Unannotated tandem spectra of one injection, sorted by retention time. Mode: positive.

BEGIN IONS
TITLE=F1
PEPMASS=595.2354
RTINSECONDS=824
112.1247 60
217.0840 72
221.1362 56
235.0896 78
275.0926 53
307.1713 49
315.1942 69
319.1325 60
320.8629 51
322.1906 65
340.3499 57
356.7590 49
373.2044 58
392.8557 51
394.1903 51
412.2066 53
422.8830 49
455.0343 50
455.0895 65
473.2801 53
504.2065 61
509.0540 54
509.1687 76
510.1642 38
519.8392 100
528.9828 58
537.3843 49
546.4336 54
568.7201 87
592.4044 54
593.3321 57
END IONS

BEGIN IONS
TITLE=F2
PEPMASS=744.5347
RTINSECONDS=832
96.0145 6
125.1299 6
135.1138 5
149.1323 6
151.1482 5
163.1479 5
184.0733 6
226.9525 6
247.2408 6
250.1124 6
265.2484 20
273.1754 5
307.1582 6
308.2957 5
339.2925 6
409.2027 5
436.9863 5
445.2888 5
453.9579 5
462.2952 9
572.5018 5
576.4041 5
588.4564 6
603.5305 100
603.6589 5
604.5339 33
605.4318 6
605.5417 11
606.5389 7
652.7424 5
676.8365 6
704.9881 6
714.2725 5
715.2729 6
720.2696 6
740.3220 5
END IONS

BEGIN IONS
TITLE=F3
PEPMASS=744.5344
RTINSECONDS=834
68.9028 10
113.1008 11
121.0183 8
121.0949 10
135.1161 10
149.1301 10
150.1732 10
165.1676 8
177.1591 9
184.0656 11
189.1212 8
265.2500 13
265.9555 10
266.2584 8
296.9808 8
326.8996 10
339.2908 17
339.8735 8
340.2957 8
385.0254 8
477.7388 8
480.2960 8
487.0548 8
548.8524 8
552.0139 8
603.5316 100
603.6319 8
604.5408 29
605.5345 10
606.5328 8
633.6559 9
644.2822 13
683.7982 10
683.8658 8
730.3309 11
741.4398 10
END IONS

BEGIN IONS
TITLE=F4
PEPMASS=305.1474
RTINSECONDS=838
89.9632 32
104.9019 33
107.0987 43
118.9491 33
133.0829 35
158.9018 42
161.8713 40
162.9036 100
191.1492 37
220.9500 43
231.9084 38
263.8665 37
266.9068 43
278.1551 32
286.9173 27
290.9095 28
293.0931 28
END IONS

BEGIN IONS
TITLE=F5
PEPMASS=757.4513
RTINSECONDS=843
133.0851 65
185.0805 67
226.8859 68
289.8579 91
352.2620 93
357.9821 79
486.9397 77
557.0563 100
571.1581 77
603.3423 61
603.8411 91
610.1328 70
673.7263 65
679.2398 65
690.0048 88
706.8004 70
753.5244 89
754.5271 47
755.2830 63
END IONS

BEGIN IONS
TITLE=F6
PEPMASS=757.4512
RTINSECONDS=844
133.9754 78
158.9671 100
200.9532 73
226.9521 62
273.1619 70
305.8998 62
366.0757 65
430.9195 57
495.8087 68
551.3075 60
602.0886 49
609.7450 79
642.7114 57
687.7278 56
687.8113 56
736.5186 76
738.6376 68
753.5125 63
END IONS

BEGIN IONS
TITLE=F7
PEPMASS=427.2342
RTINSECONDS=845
140.9575 53
145.0467 44
179.0517 46
186.1168 51
196.9695 36
200.1529 34
225.2135 34
226.9524 85
232.1211 62
254.2626 41
265.2850 47
275.2750 49
275.8962 34
287.1538 34
288.9206 35
307.7969 46
325.1762 100
326.1696 41
328.8676 36
342.1489 38
348.1877 58
354.2268 36
359.1325 39
368.3150 47
375.2925 42
383.8412 36
385.9596 40
387.2315 41
390.2314 40
390.7175 37
391.7332 36
397.8038 35
400.6633 40
409.2751 44
415.9260 43
425.2248 41
END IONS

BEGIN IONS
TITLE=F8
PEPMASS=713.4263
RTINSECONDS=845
133.0831 53
137.1156 55
226.9614 60
237.2100 68
307.1512 69
313.2368 100
325.1782 53
327.0257 47
339.2795 69
340.8101 71
365.1741 67
382.8431 60
427.2336 53
432.8435 48
475.3318 48
495.2333 51
555.8509 76
577.5146 67
612.1664 61
637.8218 65
643.7319 59
668.2111 56
691.7538 53
END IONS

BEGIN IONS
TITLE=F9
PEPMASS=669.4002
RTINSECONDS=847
226.9516 23
259.1127 16
283.1237 18
301.1111 26
325.1779 18
326.1513 20
335.8708 18
359.2166 26
415.0208 17
427.0074 27
427.2436 100
428.2496 33
469.9396 18
493.5024 18
537.0532 22
574.3314 20
574.7758 16
603.8321 30
616.6555 28
618.1492 20
620.5169 17
667.0070 16
END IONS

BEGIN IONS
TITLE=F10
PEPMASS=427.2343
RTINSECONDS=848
105.0692 16
129.9513 15
171.1139 14
181.0975 15
190.8881 13
195.1022 15
200.2513 14
219.1816 14
226.9552 14
236.2910 17
250.0933 14
259.1160 16
268.0672 14
268.2269 13
274.2092 15
309.1391 15
311.3008 20
325.1743 100
326.1298 21
326.2197 21
343.1508 18
355.7379 20
362.0804 16
362.7246 17
366.2015 17
375.2536 16
378.8365 15
378.8713 13
385.8264 17
388.2699 15
395.7101 17
398.0099 14
401.1971 19
412.3247 14
421.2426 19
END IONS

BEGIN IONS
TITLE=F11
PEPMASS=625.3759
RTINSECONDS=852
147.0719 68
199.1008 100
215.0723 80
226.9565 43
227.1169 70
229.0197 75
235.0960 75
277.2065 73
289.0690 75
411.2418 70
461.0413 62
467.2205 77
473.1160 77
489.8432 66
490.0987 62
495.6843 66
511.8922 79
517.7951 68
526.0941 73
532.6153 68
537.0159 64
540.7025 50
540.8002 68
543.6832 70
546.3318 77
587.0558 62
608.4380 71
614.0529 70
617.3818 66
621.4148 71
621.6871 70
622.4268 71
END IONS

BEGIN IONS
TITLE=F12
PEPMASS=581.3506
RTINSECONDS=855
105.0692 56
156.0768 81
158.9646 64
171.0566 100
199.0812 80
200.9476 70
203.1261 66
203.1459 78
226.9426 50
227.9518 61
247.7818 61
287.1501 58
323.1709 69
331.1706 73
396.1614 61
409.7419 63
439.0997 88
441.4283 69
447.2645 59
471.8486 59
487.3576 86
505.6923 80
534.8275 69
538.5024 83
540.2776 73
544.9605 59
549.3884 61
568.9916 58
578.3931 72
578.9437 63
579.1784 64
579.3961 45
END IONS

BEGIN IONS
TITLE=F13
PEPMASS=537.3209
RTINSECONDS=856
103.0913 58
170.1025 100
171.0644 67
193.0778 90
199.0984 45
237.8724 78
245.1787 66
259.1159 78
270.2786 66
287.1501 64
307.8699 54
322.1626 64
322.8704 60
337.2290 57
378.4606 79
398.8282 61
410.2456 70
426.7030 70
471.3040 55
496.3407 66
505.4461 66
517.1750 60
526.1172 60
535.3063 76
535.4445 60
END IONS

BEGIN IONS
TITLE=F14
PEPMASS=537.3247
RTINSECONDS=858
98.0357 62
125.1030 67
155.0714 47
218.0749 71
228.9476 71
270.2830 53
284.8478 56
299.1628 57
300.1862 47
337.1378 100
354.8974 68
408.4980 72
410.2538 51
424.8139 48
436.1707 56
436.3578 47
441.3030 54
468.2971 61
469.2452 66
472.5062 53
476.6820 65
495.1841 57
505.3235 65
534.3714 56
535.2834 53
535.3373 34
END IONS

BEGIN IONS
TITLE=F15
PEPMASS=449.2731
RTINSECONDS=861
180.0806 65
186.0836 60
218.0862 100
244.8853 56
258.8943 63
278.0551 56
314.8408 65
333.2596 72
337.1622 57
342.1993 68
365.1006 53
370.3488 71
381.1752 72
385.8567 54
389.7725 60
391.2672 56
403.2719 72
417.2612 87
430.2537 60
442.6660 68
447.3688 62
END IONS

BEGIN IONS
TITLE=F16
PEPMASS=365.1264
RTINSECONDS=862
153.0454 39
158.9570 33
182.8938 35
197.9817 38
209.1126 38
226.9483 100
243.1027 31
252.8770 33
263.0846 39
265.1743 33
279.0489 41
281.1008 36
283.2105 37
300.8864 92
305.1933 31
307.3565 31
315.8558 33
317.2440 33
330.3161 46
362.2316 35
363.1858 39
END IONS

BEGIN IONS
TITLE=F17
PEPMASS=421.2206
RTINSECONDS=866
146.9825 53
149.0191 57
156.9782 68
185.9998 55
209.0407 75
213.1733 58
216.9270 45
221.0602 55
236.1777 60
239.8811 75
281.1376 60
318.9765 58
321.9160 52
340.1778 52
341.9901 47
355.4111 64
365.1241 58
366.1060 52
419.1811 100
419.2851 61
END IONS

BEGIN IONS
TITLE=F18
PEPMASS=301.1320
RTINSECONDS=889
118.8533 34
146.1943 47
160.8596 31
176.0408 42
179.1442 42
184.8827 41
204.0230 38
219.9891 35
241.2421 41
245.0759 100
263.8756 33
267.1059 34
278.0849 36
281.8817 31
282.2695 47
283.1765 44
286.2091 47
287.9426 33
299.0518 34
299.1482 33
END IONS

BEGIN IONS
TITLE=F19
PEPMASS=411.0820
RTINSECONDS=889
195.0932 36
214.2641 36
250.7351 37
270.7322 34
307.1780 71
329.2037 44
351.1566 46
357.9703 36
361.2353 40
362.8941 46
366.1852 32
366.3224 38
368.0731 41
375.2217 51
381.0857 50
409.2350 100
END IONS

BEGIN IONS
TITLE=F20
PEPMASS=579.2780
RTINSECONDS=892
109.9643 9
118.0346 8
148.1746 10
149.0141 9
164.9269 9
173.0772 11
195.0018 11
225.9843 8
240.1523 7
269.1759 10
297.2359 10
298.2460 10
299.1979 10
301.0796 9
301.1385 100
302.1418 9
303.1508 9
317.3147 9
323.2063 7
345.0148 9
502.0414 8
515.0311 8
537.0801 9
576.3646 5
576.5048 14
577.3494 15
END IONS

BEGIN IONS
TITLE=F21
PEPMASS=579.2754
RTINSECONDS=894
89.0687 5
95.1115 7
96.9900 4
123.8350 6
137.8739 6
149.8927 7
187.7849 6
223.0468 6
247.7974 5
254.0369 6
259.9752 5
281.1243 5
287.3356 5
289.8480 4
290.2988 5
297.2527 4
298.2401 4
301.1397 100
302.1414 35
303.1501 19
319.1551 10
457.0285 6
463.1851 6
475.2661 4
518.9645 4
523.1992 5
561.1420 5
577.1203 5
577.2111 5
577.3450 4
577.4954 5
END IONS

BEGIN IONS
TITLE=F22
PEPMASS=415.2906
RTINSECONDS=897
135.9849 100
149.0215 61
210.9009 61
213.0338 70
242.8342 88
301.1419 75
312.0222 92
331.2609 88
363.3272 68
373.1855 64
379.2507 64
379.9643 59
389.9735 95
412.3445 63
413.2654 53
END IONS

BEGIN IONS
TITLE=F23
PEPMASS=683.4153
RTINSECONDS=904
199.0949 59
226.9667 85
256.1634 100
284.2346 63
295.2504 73
319.6874 66
341.7651 88
409.2174 63
410.2369 75
435.7833 75
447.7017 83
459.3414 78
517.2104 73
548.4081 80
549.2429 80
576.8565 83
578.7512 61
593.2251 61
597.3384 78
607.7551 71
635.2488 76
636.6291 81
644.9781 64
651.2488 46
680.3656 69
680.4850 59
END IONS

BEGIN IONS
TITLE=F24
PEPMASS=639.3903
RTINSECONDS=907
172.1149 34
214.0924 39
226.9544 25
242.9271 53
265.9688 39
273.7013 38
287.1396 40
295.2128 40
325.0768 37
352.8286 45
364.1963 39
393.2030 45
400.7459 44
416.9810 42
418.8120 39
420.1899 38
457.7623 29
458.9278 37
490.0719 46
553.2907 100
554.3091 47
555.3052 37
569.3897 49
577.3874 38
581.2296 36
584.9834 50
585.7299 34
623.2061 55
END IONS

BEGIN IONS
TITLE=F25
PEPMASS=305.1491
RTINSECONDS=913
106.8517 98
176.9058 95
177.2051 86
211.2104 100
274.7597 84
280.0806 98
303.1493 86
END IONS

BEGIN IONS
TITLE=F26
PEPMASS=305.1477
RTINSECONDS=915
73.8869 46
109.1290 55
112.9631 43
119.0880 49
131.0015 49
149.0228 100
202.0607 41
215.8845 51
245.0788 54
253.9099 45
285.2709 41
302.9245 47
303.0446 44
303.1625 44
END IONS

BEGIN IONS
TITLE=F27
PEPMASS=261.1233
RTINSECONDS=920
50.9159 83
110.0145 67
169.2209 83
174.0056 85
196.7737 67
207.0997 100
241.7374 92
243.0328 90
259.1093 94
END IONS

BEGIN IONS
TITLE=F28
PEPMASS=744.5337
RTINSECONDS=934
96.1002 3
111.1186 7
123.1162 3
125.0029 4
125.1320 3
128.1176 3
137.1347 5
151.1443 4
165.1618 3
167.1869 3
175.1024 3
177.1631 3
195.1717 4
205.1977 4
216.0720 3
226.9502 5
227.0062 3
242.9307 3
247.2391 7
265.2516 11
277.7340 3
308.2947 9
309.2900 5
339.2880 7
340.2956 3
387.1099 3
437.2315 3
445.2802 3
469.9269 5
480.3051 5
538.2349 3
603.5330 100
604.5363 49
604.9589 3
605.5487 9
741.4775 3
END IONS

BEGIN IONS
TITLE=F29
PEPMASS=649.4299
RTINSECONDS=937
136.9103 75
141.0684 82
163.0485 73
263.1556 58
280.8139 100
309.1983 75
313.1519 65
352.8377 62
389.2389 77
392.4460 63
442.8720 60
550.4337 60
568.7208 60
577.4692 80
588.0112 73
612.7614 63
627.7666 73
629.4684 72
647.4126 90
647.5848 60
END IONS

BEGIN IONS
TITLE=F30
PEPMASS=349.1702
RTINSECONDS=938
101.0602 73
119.1446 51
134.0399 52
205.1936 57
207.0253 99
217.1998 44
227.7985 44
230.1085 47
237.0809 56
237.9521 66
246.1114 82
309.2054 58
311.2317 51
328.6542 48
337.8433 61
346.9774 46
347.2133 100
347.2495 99
END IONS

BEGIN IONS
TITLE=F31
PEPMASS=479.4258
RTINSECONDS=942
109.0978 23
151.0720 25
155.0588 29
162.9392 25
191.0667 25
225.1353 28
266.1703 23
308.0828 31
319.3071 34
341.2138 27
343.2263 33
365.1697 25
381.3274 25
406.6652 24
409.7336 32
416.9773 29
420.3576 24
421.3521 18
423.3792 51
425.3738 32
441.3695 22
459.4131 39
461.2721 22
461.4270 100
462.4315 61
463.4249 25
464.4329 17
467.1602 24
475.7781 25
476.2891 19
476.3365 31
477.3336 22
477.4204 48
END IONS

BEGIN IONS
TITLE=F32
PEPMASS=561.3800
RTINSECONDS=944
156.1018 67
162.9064 82
191.1000 75
218.9136 78
242.9152 84
267.2402 75
281.1546 80
325.8878 65
365.8286 75
369.7909 65
427.8802 100
449.3174 82
458.7754 78
517.3721 76
545.4119 71
559.3665 73
END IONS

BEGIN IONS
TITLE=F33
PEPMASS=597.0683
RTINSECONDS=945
226.9444 57
261.1125 60
311.2604 98
317.1978 71
324.1554 66
333.1946 69
363.1223 60
373.8356 69
414.7863 95
415.2678 88
422.9857 76
497.2987 78
525.3409 67
539.0288 100
540.0367 64
546.5923 79
546.9926 85
561.3256 90
566.8662 64
572.9722 60
586.5302 88
595.3461 50
END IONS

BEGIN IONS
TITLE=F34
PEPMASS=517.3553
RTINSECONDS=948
97.8779 85
142.0534 74
144.1081 94
195.0072 74
244.0886 100
248.9576 89
251.1609 79
301.1346 83
303.1136 94
307.2514 83
315.1624 79
330.8332 83
362.1591 74
379.1107 74
385.3018 91
474.1897 81
497.2182 96
515.7402 98
END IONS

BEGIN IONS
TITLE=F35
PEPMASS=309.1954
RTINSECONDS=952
104.0473 33
141.9728 30
146.0068 36
149.0215 42
161.9344 36
171.0147 31
173.8033 40
174.8414 43
183.1682 31
211.8152 42
216.9942 34
221.1521 100
229.9784 61
253.1966 39
283.8705 42
284.2944 72
307.1799 27
307.2516 44
END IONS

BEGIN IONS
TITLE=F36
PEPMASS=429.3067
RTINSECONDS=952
144.0795 59
173.0798 61
183.9854 77
226.9553 66
244.2722 78
265.2648 56
274.9771 77
320.2465 59
324.3140 84
361.3491 56
367.2071 55
370.9967 59
389.2542 61
426.4860 61
427.2831 100
427.3481 72
END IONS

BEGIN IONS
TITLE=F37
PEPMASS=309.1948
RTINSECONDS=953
60.9652 83
79.9752 66
88.9203 74
111.0419 75
123.1094 62
149.0190 75
199.1709 57
200.1440 89
206.1726 69
221.1512 45
223.9573 82
238.0625 55
240.0845 74
251.2779 63
260.0489 66
267.0087 62
267.2299 55
271.2373 58
273.1452 65
278.9291 75
284.2968 100
294.1776 54
307.1574 38
END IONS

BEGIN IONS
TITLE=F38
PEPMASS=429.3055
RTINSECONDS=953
129.9861 53
130.1554 48
139.0308 55
158.9570 42
164.9244 43
226.9486 71
226.9759 57
227.9532 58
238.0011 45
256.1445 48
280.1537 53
308.3727 51
360.3228 49
361.3273 51
367.2073 63
385.7868 59
426.2048 36
426.4560 80
427.2433 100
427.2743 49
END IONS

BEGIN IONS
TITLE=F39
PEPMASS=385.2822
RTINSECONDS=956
97.8801 52
103.0207 48
114.8561 44
126.9488 67
141.9897 66
186.8887 41
189.0856 48
195.1161 56
200.1500 50
240.0633 55
249.9077 44
257.9671 58
283.9315 55
285.1839 100
285.8330 49
286.6918 44
308.2264 41
313.8994 49
313.9276 49
314.0970 58
327.8323 51
343.1288 42
344.2506 42
371.2430 53
371.3503 42
382.2224 42
383.3127 50
END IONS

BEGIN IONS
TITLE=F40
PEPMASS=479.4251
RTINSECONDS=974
125.1025 23
145.0678 27
146.0548 18
197.9842 21
225.1418 34
226.1405 19
227.1556 19
229.9903 21
239.9146 17
319.3046 19
321.3336 35
345.8061 18
345.9098 17
349.7631 17
416.9969 19
419.2436 24
421.3545 32
422.3541 21
423.3085 19
459.4012 17
461.4241 100
462.4260 54
463.1542 18
463.3984 17
464.8779 21
476.3071 24
END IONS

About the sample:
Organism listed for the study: Microbial and fungal isolates from lichen
Mass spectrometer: maXis
Material: agar culture extract
Study: Lichen isolates
